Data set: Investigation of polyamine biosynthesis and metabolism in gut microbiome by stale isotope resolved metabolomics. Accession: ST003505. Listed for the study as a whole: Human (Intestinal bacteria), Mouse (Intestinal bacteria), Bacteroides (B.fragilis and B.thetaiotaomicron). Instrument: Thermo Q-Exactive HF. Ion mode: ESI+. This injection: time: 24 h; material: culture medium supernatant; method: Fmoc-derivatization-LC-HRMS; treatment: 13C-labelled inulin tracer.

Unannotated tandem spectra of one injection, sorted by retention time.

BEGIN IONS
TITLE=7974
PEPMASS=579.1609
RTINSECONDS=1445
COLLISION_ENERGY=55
55.986 682
292.895 879
351.416 897
388.933 999
504.342 798
545.987 910
576.036 898
END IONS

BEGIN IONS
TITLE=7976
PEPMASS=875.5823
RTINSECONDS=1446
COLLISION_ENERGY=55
66.284 881
91.109 840
124.791 903
147.383 999
171.724 992
176.761 944
221.959 978
292.062 983
END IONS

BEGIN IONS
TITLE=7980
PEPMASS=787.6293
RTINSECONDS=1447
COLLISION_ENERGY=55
62.937 795
87.020 772
207.828 852
434.745 999
END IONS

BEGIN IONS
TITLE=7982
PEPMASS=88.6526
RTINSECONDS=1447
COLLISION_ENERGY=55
65.689 999
72.603 694
76.851 929
END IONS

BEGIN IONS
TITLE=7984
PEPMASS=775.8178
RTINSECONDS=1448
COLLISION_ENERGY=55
63.914 684
144.170 864
167.930 914
222.167 905
421.233 999
615.844 961
END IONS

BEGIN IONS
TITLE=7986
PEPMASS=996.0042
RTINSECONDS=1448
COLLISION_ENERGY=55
282.139 963
398.324 845
729.090 999
863.842 906
END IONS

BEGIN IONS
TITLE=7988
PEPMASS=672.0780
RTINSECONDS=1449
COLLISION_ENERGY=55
100.060 930
116.983 895
166.126 999
355.408 968
END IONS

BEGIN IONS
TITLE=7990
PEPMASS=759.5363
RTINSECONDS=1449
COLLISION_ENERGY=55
54.386 960
55.757 837
57.528 730
63.625 849
68.862 734
70.795 763
89.848 863
91.986 884
207.604 999
401.769 932
END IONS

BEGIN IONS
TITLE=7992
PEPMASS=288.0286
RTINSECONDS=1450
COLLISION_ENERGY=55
54.200 825
89.357 999
93.752 954
113.810 939
127.366 896
139.439 862
192.796 984
END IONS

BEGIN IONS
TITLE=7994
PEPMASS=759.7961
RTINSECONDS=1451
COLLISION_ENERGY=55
60.059 662
61.988 710
136.140 771
153.969 921
318.883 828
372.668 999
END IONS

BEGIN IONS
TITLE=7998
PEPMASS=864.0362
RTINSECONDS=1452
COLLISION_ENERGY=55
61.891 613
66.902 712
188.135 783
254.006 746
271.325 951
789.560 827
791.896 999
END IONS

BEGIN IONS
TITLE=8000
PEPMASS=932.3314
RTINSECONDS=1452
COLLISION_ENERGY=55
303.216 903
375.283 962
555.452 932
855.873 999
END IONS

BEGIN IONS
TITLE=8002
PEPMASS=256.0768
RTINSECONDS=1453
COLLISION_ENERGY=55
70.024 759
74.893 774
95.110 866
100.081 739
119.043 999
176.996 784
END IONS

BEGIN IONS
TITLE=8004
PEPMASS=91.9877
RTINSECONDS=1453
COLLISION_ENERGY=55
60.097 999
63.963 954
69.226 930
END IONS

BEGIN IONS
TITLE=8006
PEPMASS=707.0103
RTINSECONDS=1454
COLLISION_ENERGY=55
55.979 679
88.097 755
190.984 999
212.134 947
END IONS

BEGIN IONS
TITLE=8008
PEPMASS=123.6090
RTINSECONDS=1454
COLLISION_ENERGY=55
51.168 649
70.709 769
77.384 767
87.042 984
90.451 999
98.192 824
100.534 791
118.924 888
END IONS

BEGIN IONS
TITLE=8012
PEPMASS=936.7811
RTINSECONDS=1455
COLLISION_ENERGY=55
137.073 867
137.819 840
138.060 884
159.824 972
592.717 999
END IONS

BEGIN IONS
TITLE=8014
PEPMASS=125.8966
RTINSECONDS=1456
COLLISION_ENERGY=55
50.909 934
51.951 999
END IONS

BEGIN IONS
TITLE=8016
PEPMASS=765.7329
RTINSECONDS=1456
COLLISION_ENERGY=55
66.198 904
112.075 809
167.322 862
170.291 772
175.425 893
281.950 903
695.283 999
END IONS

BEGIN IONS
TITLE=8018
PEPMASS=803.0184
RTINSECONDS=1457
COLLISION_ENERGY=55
62.941 693
79.108 953
103.848 875
188.991 999
195.985 904
231.250 847
486.900 942
522.333 953
727.424 931
END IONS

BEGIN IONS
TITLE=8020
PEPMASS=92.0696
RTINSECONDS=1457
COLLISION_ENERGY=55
60.540 999
68.551 982
END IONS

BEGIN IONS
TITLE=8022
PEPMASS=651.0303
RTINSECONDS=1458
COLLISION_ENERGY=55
54.997 779
63.335 814
68.343 748
69.284 838
74.126 748
82.280 882
145.686 814
153.705 883
194.192 918
225.309 999
230.298 912
END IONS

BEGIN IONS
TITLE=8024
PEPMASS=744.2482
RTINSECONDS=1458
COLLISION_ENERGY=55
56.609 895
62.538 798
63.369 852
88.675 977
97.374 999
134.997 944
260.813 960
334.091 907
END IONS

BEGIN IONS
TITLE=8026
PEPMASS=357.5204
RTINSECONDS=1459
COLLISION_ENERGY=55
51.471 740
63.858 746
193.691 999
261.675 884
313.549 836
318.887 895
END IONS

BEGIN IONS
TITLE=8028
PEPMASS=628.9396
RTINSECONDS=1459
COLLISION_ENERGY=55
52.049 579
100.937 774
158.910 779
186.201 999
247.830 846
336.141 815
595.430 893
END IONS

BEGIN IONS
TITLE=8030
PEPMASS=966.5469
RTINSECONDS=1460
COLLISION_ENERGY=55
74.344 858
83.429 882
96.851 853
101.690 965
119.493 828
127.737 881
128.379 811
149.790 819
150.317 925
150.330 916
157.829 999
END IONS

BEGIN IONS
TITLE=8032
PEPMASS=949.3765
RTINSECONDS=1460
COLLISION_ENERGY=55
68.060 999
142.836 880
156.044 970
184.050 880
END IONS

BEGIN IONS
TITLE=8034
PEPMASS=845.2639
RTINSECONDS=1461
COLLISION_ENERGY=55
70.893 705
147.808 788
229.093 769
297.114 820
842.177 999
END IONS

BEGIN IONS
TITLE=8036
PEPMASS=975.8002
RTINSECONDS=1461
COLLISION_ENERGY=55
96.597 794
97.186 971
104.738 836
122.197 999
686.359 945
END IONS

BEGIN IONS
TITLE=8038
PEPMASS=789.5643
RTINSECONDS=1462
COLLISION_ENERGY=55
99.097 953
127.832 843
303.960 995
315.253 999
END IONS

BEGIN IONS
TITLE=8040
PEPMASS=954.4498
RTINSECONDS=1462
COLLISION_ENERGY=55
71.880 713
166.035 999
838.942 926
879.046 921
END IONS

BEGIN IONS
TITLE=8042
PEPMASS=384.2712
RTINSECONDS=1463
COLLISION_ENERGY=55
105.848 958
110.025 835
200.222 999
304.722 942
END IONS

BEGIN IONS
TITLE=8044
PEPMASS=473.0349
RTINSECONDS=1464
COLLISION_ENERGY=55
52.206 811
53.305 724
56.686 913
70.746 945
118.364 976
119.693 837
128.236 943
128.618 818
193.554 999
END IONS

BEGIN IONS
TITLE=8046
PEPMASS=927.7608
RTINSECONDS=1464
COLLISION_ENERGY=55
89.999 800
105.103 917
350.353 828
362.048 999
532.146 989
536.568 924
END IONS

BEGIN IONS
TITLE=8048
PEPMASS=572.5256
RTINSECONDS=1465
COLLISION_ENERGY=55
50.142 725
50.641 773
59.548 677
85.505 852
163.771 829
206.799 999
235.967 812
254.506 811
305.600 831
531.067 848
END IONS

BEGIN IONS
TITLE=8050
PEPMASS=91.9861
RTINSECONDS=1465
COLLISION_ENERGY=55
54.407 887
59.476 971
67.717 946
69.365 999
END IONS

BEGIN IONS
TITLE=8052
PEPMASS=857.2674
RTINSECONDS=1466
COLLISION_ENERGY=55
78.523 810
84.356 999
89.359 788
101.781 807
162.514 833
409.315 863
744.356 966
END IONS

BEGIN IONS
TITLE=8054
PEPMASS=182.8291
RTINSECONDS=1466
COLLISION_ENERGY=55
76.921 902
96.950 858
97.218 999
110.299 916
147.456 909
END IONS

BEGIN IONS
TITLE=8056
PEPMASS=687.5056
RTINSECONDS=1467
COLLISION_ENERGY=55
55.965 743
56.206 914
57.345 720
57.928 839
60.360 958
68.179 972
123.489 999
430.892 976
END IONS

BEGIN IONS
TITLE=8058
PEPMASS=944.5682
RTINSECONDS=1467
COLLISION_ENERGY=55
96.721 821
108.983 999
313.125 917
492.285 915
END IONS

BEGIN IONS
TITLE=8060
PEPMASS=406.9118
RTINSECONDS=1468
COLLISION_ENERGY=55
210.777 999
310.761 945
378.105 929
382.451 946
END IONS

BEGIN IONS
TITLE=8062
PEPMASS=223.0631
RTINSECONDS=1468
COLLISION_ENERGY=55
59.503 817
68.661 733
86.155 826
94.824 823
95.117 999
END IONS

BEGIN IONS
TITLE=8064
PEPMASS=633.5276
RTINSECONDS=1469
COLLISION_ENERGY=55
74.000 732
103.065 719
186.877 823
435.431 954
608.897 999
END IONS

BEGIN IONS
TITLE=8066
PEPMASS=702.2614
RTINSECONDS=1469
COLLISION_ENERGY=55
54.077 761
253.273 867
546.713 957
623.620 999
END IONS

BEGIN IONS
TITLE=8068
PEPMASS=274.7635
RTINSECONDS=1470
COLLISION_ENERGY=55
52.185 716
57.757 749
62.114 768
100.154 999
108.448 739
109.000 882
110.366 855
128.897 830
146.872 823
END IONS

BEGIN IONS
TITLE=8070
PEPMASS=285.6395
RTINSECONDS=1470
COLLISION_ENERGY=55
52.362 880
59.365 876
64.090 909
72.875 999
END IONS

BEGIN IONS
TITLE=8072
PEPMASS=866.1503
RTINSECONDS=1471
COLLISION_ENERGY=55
66.042 686
66.894 691
135.000 824
225.016 999
307.670 913
321.748 785
END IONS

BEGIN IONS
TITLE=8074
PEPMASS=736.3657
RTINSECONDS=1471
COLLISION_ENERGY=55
91.987 889
293.149 799
515.305 729
545.578 999
END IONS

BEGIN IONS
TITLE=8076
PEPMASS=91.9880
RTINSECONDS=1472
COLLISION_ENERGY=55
51.377 835
65.802 999
71.539 978
72.244 958
80.018 977
81.153 986
END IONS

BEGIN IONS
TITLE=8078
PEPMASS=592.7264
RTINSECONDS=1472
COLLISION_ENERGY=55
62.898 725
77.947 729
89.073 787
498.309 999
543.844 951
END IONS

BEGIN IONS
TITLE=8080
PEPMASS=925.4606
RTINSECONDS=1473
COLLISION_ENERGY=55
164.079 834
203.244 884
204.809 803
234.793 868
351.875 887
449.391 831
482.771 957
632.502 999
738.398 846
END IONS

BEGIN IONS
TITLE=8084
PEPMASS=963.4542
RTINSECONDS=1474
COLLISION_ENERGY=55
224.890 679
335.371 839
505.363 816
851.030 752
870.861 999
END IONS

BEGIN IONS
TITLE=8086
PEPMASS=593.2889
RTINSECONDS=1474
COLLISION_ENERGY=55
86.946 985
164.882 961
310.922 840
434.199 999
449.380 908
END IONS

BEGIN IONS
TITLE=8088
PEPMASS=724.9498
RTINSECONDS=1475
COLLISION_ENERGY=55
234.811 999
246.190 861
405.895 863
428.669 934
END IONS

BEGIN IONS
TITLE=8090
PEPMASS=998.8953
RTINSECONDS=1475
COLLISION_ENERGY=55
70.880 745
168.039 801
213.898 908
246.791 965
708.045 999
709.725 877
END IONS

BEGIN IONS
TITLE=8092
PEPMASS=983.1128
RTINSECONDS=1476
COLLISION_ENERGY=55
69.878 909
87.005 881
528.059 935
533.234 942
548.079 999
599.185 908
859.813 949
955.199 879
END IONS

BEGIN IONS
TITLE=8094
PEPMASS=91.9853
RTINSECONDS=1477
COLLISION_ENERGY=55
52.590 743
62.809 823
64.104 999
64.107 809
64.135 924
66.999 868
82.120 835
82.556 835
END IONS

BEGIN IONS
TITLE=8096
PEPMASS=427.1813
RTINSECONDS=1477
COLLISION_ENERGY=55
60.281 687
79.862 819
85.037 835
118.715 822
213.868 999
299.118 831
END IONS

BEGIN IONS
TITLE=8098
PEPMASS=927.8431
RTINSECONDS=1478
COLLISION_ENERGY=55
75.008 815
249.778 710
304.019 790
634.913 999
647.423 872
END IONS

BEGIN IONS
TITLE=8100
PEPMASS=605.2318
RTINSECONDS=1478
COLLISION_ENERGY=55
59.931 644
79.040 717
246.978 766
257.004 760
433.971 767
535.497 999
END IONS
